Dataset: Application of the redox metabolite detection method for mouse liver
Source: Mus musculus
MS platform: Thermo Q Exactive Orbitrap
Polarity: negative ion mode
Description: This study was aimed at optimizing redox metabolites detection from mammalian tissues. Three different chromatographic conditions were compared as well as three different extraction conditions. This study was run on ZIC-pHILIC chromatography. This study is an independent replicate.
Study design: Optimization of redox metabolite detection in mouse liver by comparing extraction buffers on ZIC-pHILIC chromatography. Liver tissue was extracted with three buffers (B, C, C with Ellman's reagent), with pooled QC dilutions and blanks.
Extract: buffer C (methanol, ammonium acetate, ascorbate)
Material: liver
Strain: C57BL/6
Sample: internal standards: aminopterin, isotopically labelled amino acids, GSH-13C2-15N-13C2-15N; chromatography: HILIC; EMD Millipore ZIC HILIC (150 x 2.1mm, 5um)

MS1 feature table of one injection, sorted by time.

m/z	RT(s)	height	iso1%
368.885	1169	4.5e4	-
895.373	1169	3.6e4	-
874.704	1169	3.5e4	-
470.838	1169	2.7e4	-
694.767	1169	2.4e4	-
212.075	1169	2.4e4	-
492.845	1169	2.1e4	-
735.752	1172	5.9e4	-
556.807	1172	5.8e4	-
789.409	1172	4.3e4	-
201.113	1172	2.2e4	-
112.999	1172	2.2e4	-
83.014	1172	2.1e4	-
368.384	1174	6.6e4	-
99.009	1174	5.9e4	-
715.756	1174	4.6e4	-
246.942	1174	3.9e4	-
180.989	1174	2.2e4	-
789.740	1174	2.1e4	-
631.798	1174	2.0e4	-
80.012	1175	7.0e4	-
767.418	1175	5.6e4	-
277.925	1175	3.4e4	-
821.720	1175	3.3e4	-
792.246	1175	3.1e4	-
651.794	1175	2.9e4	-
621.798	1175	2.5e4	-
189.943	1175	2.5e4	-
505.835	1175	2.4e4	-
223.134	1175	2.1e4	-
157.051	1175	2.0e4	-
873.383	1177	6.2e4	-
439.863	1177	4.9e4	-
633.297	1177	4.1e4	-
441.864	1177	4.0e4	-
931.696	1177	2.7e4	-
947.684	1177	2.4e4	-
480.853	1177	2.4e4	-
547.828	1177	2.4e4	-
825.732	1178	6.0e4	-
